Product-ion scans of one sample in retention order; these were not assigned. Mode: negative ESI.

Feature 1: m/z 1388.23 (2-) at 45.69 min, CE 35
1366.17 100
1357.26 17
1348.09 3
1361.40 3
1369.63 2

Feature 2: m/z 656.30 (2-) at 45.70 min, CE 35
633.31 100
1105.52 6

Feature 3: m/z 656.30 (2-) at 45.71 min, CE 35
633.40 100
1105.65 3

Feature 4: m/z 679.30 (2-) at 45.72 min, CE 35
1268.58 100
633.75 46
1269.64 34
1267.53 27
661.39 13
660.54 11
634.78 10
635.55 9
656.24 5
323.23 4
658.93 4
669.30 4
671.23 3
819.53 3
1017.05 2
585.34 2
596.92 2
613.95 2

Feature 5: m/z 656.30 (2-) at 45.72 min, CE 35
633.59 100
1105.60 3

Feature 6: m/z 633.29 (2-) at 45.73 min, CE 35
552.44 100
1105.52 92
1106.55 44
973.52 13
573.22 7
1087.58 6
974.60 5
574.46 5
486.20 3
925.65 2
907.48 2

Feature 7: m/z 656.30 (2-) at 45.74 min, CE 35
633.38 100
1105.61 5

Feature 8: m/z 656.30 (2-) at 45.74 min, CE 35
633.37 100
1105.60 3

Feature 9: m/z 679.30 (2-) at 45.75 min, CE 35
1268.70 100
633.79 56
1267.96 55
1269.82 33
661.31 25
635.47 19
660.06 11
634.53 11
647.55 10
649.31 8
648.46 7
617.41 5
493.27 5
605.46 4
664.19 4
343.50 3
669.93 3
910.89 3
335.32 2
549.48 2
669.33 2
941.96 2
637.48 2
392.35 2
1270.78 2

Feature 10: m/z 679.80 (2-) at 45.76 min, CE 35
1269.60 100
634.33 69
661.36 26
1268.63 16
649.31 14
635.42 12
1270.77 10
662.36 8
605.44 7
670.77 7
609.34 5
665.37 5
647.24 5
540.51 5
621.32 5
554.33 4
660.73 4
599.43 4
565.07 4
1113.54 3
643.70 3
575.46 3
480.03 3
676.01 3
504.28 3
838.59 2
664.73 2
860.36 2
512.86 2
323.58 2
584.21 2
578.53 2
944.23 2

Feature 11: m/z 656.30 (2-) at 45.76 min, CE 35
633.69 100
1106.58 3

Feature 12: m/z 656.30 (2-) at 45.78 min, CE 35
633.35 100
1105.53 2

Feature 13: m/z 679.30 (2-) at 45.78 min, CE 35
1268.63 100
661.15 56
633.80 35
1267.88 29
1269.68 14
634.54 12
635.48 10
649.38 7
1321.91 7
647.75 7
595.26 6
655.84 5
657.35 4
463.22 4
657.96 4
580.05 4
840.54 4
614.00 3
603.94 3
648.43 3
618.17 3
1105.72 3
1116.76 3
1207.89 3
598.15 3
924.99 3
1227.57 3
605.47 3
670.59 3
812.44 2
661.86 2

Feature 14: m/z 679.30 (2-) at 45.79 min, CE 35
1269.55 100
661.34 38
634.48 34
670.05 26
1270.71 25
1268.70 23
613.46 17
658.15 16
635.43 14
671.57 12
633.80 11
1268.06 9
636.29 9
643.42 8
605.32 8
335.28 6
662.15 5
614.52 5
1017.53 5
1179.92 4
638.05 4
539.26 4
670.88 4
1085.39 4
1107.93 3
1117.77 3
841.53 3
438.27 3
241.23 3
462.91 3
746.37 3
255.16 3
1138.46 3
589.21 3
649.72 3
456.39 3

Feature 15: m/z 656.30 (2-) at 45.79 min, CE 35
633.77 100
1106.63 2

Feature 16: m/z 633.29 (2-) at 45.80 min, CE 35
1105.52 100
552.50 90
1106.58 40
973.46 13
1087.46 5
974.44 4
907.51 3
543.69 2
486.54 2
1088.71 2

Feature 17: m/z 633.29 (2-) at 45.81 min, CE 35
552.48 100
1105.55 100
1106.58 48
973.61 10
974.63 6
907.52 6
1087.54 5
486.38 4
925.51 4
543.53 4
1088.69 3
908.67 2

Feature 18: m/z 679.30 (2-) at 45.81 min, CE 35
661.35 100
1269.60 97
634.66 37
1268.84 32
635.52 18
598.73 15
640.96 14
657.96 13
633.74 13
457.85 12
636.33 12
454.51 12
643.43 10
656.68 9
662.41 8
617.47 8
941.76 8
647.48 7
902.06 7
468.23 7
1321.39 6
402.24 6
466.38 6
548.70 5
927.53 5
594.73 5
646.40 5
1053.48 5
411.35 5
597.39 5
603.37 4
1323.60 4
242.32 4
841.61 4
1270.86 4
243.18 4

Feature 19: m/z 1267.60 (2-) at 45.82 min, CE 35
925.57 100
1249.40 55
1205.58 46
1105.59 36
1043.60 35
907.42 34
835.46 33
749.52 32
673.49 25
587.50 19
1087.52 18
763.57 17
881.58 16
767.49 11
719.48 10
541.48 9
1025.46 8
605.42 7
849.36 5
943.41 5
631.65 5
1231.88 5
1061.49 4
1299.53 4
473.48 4
1997.83 3
687.57 3
455.53 3
585.83 3
1184.98 3
1223.41 3
1065.26 3
701.49 3
569.32 3
737.40 2
1213.83 2

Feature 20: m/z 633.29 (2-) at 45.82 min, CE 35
552.54 100
1105.57 81
1106.54 42
973.58 17
1107.61 11
553.44 7
1087.59 7
974.65 4
925.54 3
602.31 2
767.61 2

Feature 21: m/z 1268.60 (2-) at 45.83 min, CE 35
925.48 100
1249.54 64
907.36 62
926.51 55
1205.57 53
835.50 51
1043.57 48
1105.57 47
1250.64 38
749.37 34
1106.58 32
881.37 29
908.51 27
587.51 27
673.53 26
605.49 26
1044.60 24
763.37 23
1206.62 22
836.40 19
750.58 18
719.44 15
541.64 12
674.48 9
882.47 9
1087.37 9
899.62 8
849.47 7
767.53 7
473.40 6
1088.63 6
1915.76 5
1061.66 5
863.54 5
453.56 4
542.53 4

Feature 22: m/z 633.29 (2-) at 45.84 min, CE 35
552.55 100
1105.56 95
1106.54 48
1107.50 15
553.49 11
1087.50 10
973.57 9
1088.53 4
974.59 4
908.36 4
624.25 3
926.56 2
907.54 2

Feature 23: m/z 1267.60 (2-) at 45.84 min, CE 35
925.52 100
1249.40 55
1043.58 40
907.51 38
1205.62 29
835.55 26
673.52 25
749.50 24
1105.63 21
881.59 19
763.50 14
587.43 11
943.49 10
1087.52 10
719.61 9
767.39 8
541.50 6
605.59 6
1061.67 5
1042.90 5
631.35 4
863.64 4
849.63 3
701.27 3
1223.70 3
619.43 3
701.87 3
1477.49 3
899.58 3
585.39 2
543.52 2

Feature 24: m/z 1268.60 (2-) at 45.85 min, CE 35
925.49 100
1249.51 53
907.41 45
835.61 41
1205.53 39
1105.56 37
926.56 33
1043.49 27
1106.62 26
881.55 25
1250.47 24
749.47 24
673.46 23
1206.61 23
763.43 20
1044.49 19
836.65 17
587.42 15
605.42 14
719.59 12
943.42 12
908.50 11
541.64 10
882.53 10
764.42 8
849.47 8
767.40 6
750.40 6
674.35 5
1223.62 5
473.08 5
588.38 4
606.51 4
1061.58 4
1251.61 4
1087.42 3

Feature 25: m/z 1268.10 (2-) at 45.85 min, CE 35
925.49 100
907.37 63
1249.49 59
1105.49 54
1205.55 52
1043.49 46
835.51 40
749.46 33
881.55 29
673.51 28
587.39 21
926.31 17
767.42 14
763.44 14
1106.56 14
1087.39 11
1223.54 11
1250.39 11
943.50 10
605.42 9
541.46 8
908.46 8
719.65 7
455.49 7
1206.72 6
849.53 6
1044.63 6
899.53 6
882.46 6
764.17 5
836.69 4
471.64 4
701.64 4
685.68 4
1239.73 4
765.40 3

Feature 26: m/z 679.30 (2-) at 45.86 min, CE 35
1270.58 100
634.82 62
661.50 33
1269.69 24
662.35 20
658.55 15
649.82 14
598.92 13
636.44 12
470.38 12
581.93 9
547.39 8
621.20 8
591.79 8
543.17 8
226.47 7
415.40 7
1271.32 7
325.56 7
1184.57 7
908.15 6
671.96 6
662.99 6
453.93 6
633.87 6
1325.30 6
598.11 5
525.44 5
538.57 5
637.55 5
312.36 5
421.50 5
605.61 4
596.41 4
468.21 4
987.65 4

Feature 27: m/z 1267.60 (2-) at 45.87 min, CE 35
925.54 100
907.45 54
1205.62 52
1105.57 49
1043.51 48
1249.47 46
835.56 35
881.57 26
749.47 20
673.53 15
763.47 11
587.55 10
767.56 9
719.48 8
541.43 8
899.46 7
1087.48 5
943.31 5
605.45 5
455.42 4
1025.52 4
543.67 3
539.49 3
1061.55 3
1500.98 3
863.69 2
1223.72 2
1136.13 2
441.44 2
1007.54 2
701.59 2
1220.57 2

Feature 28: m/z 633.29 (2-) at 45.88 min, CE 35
552.53 100
1105.52 80
1106.53 41
973.64 11
1107.50 10
1087.57 7
553.44 5
1088.73 4
974.60 4
486.65 3
925.43 3
926.49 2
907.57 2

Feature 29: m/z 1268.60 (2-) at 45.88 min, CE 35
925.51 100
907.46 73
1249.52 65
1205.57 46
926.53 36
1043.54 33
1206.53 30
1105.64 28
908.55 28
835.50 26
1250.59 24
749.44 19
763.27 17
881.53 15
673.40 15
1044.61 15
587.46 12
849.44 12
605.54 11
836.62 11
541.40 10
767.37 10
943.46 10
882.61 9
719.44 7
768.56 7
1106.65 6
750.52 6
631.42 5
1061.50 5
764.32 5
863.66 5
1087.59 5
1025.49 5
674.57 5
473.38 4

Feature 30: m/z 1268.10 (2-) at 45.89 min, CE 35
925.54 100
1249.49 78
1205.73 56
907.45 53
835.45 45
1043.46 41
881.60 31
1105.46 27
673.61 26
749.37 26
763.51 21
1250.37 18
767.52 17
1106.55 16
605.49 15
541.51 14
587.56 14
908.32 13
926.57 13
631.33 13
1206.52 12
943.63 12
1205.07 12
1087.82 11
1061.48 10
1044.46 9
720.57 9
899.62 8
719.24 6
455.33 6
1244.44 5
603.39 5
944.84 4
425.36 4
481.34 4
837.59 4

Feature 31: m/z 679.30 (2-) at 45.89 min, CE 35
1270.63 100
661.76 71
662.45 57
670.85 36
635.22 31
658.12 28
607.17 25
1269.28 20
641.08 18
636.16 18
490.18 17
643.74 14
615.31 12
477.46 11
849.26 10
382.50 10
590.08 10
648.94 8
576.91 8
621.46 8
598.57 8
619.22 7
222.44 7
564.49 7
464.43 7
473.16 7
1289.83 7
637.11 7
618.44 6
850.65 6
672.18 6
603.22 5
587.38 5
1272.15 4
555.33 4
263.86 4

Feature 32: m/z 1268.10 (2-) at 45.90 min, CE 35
925.53 100
1043.50 56
907.45 48
1205.57 44
1249.57 40
835.50 38
1105.56 30
749.47 19
926.51 19
673.50 19
881.40 18
767.58 13
763.46 12
587.40 10
719.48 10
1044.46 8
605.53 8
1025.50 7
836.49 6
455.25 6
908.45 6
944.67 6
1250.64 6
1087.67 6
1106.37 5
1206.54 5
631.41 5
943.73 5
750.61 4
1212.55 4
1061.52 4
588.69 3
541.40 3
899.79 3
585.59 2
1156.50 2

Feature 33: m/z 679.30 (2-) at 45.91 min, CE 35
1270.70 100
662.31 67
661.36 40
670.91 37
635.05 21
1269.79 17
637.54 17
491.29 16
634.38 16
621.19 15
647.73 15
636.23 14
657.54 10
468.55 10
516.18 10
642.36 9
615.53 9
335.15 8
1324.91 8
599.67 8
325.10 7
1247.58 7
814.21 7
530.23 7
666.00 7
649.61 7
455.48 6
404.31 6
526.73 6
208.17 6
631.43 6
551.51 6
496.26 5
850.70 5
1272.55 5
1268.58 5

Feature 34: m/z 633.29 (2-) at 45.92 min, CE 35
552.59 100
1105.58 67
1106.56 50
1107.56 22
553.38 13
973.58 8
974.53 7
1087.56 5
975.57 4
543.53 4
624.57 4
1088.61 3
486.56 3
907.55 3
1108.76 2
908.43 2

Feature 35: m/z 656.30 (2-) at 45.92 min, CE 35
634.38 100
635.00 6
639.38 6
621.44 4
253.18 4
528.40 2
627.07 2

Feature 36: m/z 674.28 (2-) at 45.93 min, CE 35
656.19 100
630.53 57
327.24 43
658.70 39
652.33 34
664.87 30
545.13 30
639.24 21
617.63 21
588.42 20
447.24 19
612.47 18
554.34 16
613.48 15
657.29 13
512.07 13
482.26 12
551.73 12
498.35 12
759.34 11
952.44 11
518.89 10
651.71 10
932.39 10
198.93 10
647.44 10
520.32 10
652.98 9
263.20 9
493.71 9
651.07 8
343.02 8
587.59 8
644.86 8
993.33 8
539.25 7

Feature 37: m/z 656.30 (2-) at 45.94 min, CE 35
634.34 100
639.47 4
648.27 3
901.46 3
253.04 2

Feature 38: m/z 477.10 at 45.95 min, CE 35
431.14 100
269.09 33

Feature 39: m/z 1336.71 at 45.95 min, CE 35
923.51 100
1319.66 60
849.44 53
1318.56 38
752.56 17
995.60 14
1161.64 12
468.34 12
1166.64 8
582.42 8
1092.60 8
1301.58 7
906.54 6
941.45 5
977.57 5
1205.64 5
1302.67 5
1315.67 4
812.50 4
1314.72 4
1274.54 4
679.35 4
905.46 3
748.48 3
436.24 3
1300.51 3
810.56 3
566.31 3
1313.61 2
1320.84 2
850.50 2

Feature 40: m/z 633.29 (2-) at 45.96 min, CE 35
552.61 100
1105.57 59
1106.54 50
1107.53 20
973.57 11
553.46 11
974.60 6
1087.61 5
1088.81 4
486.32 3
907.49 3
925.49 3

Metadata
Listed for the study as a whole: food metagenome, blank sample
MS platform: LTQ-FT (Thermo Fisher Scientific)
Sample: organism: food metagenome; food: Pork hum
Project: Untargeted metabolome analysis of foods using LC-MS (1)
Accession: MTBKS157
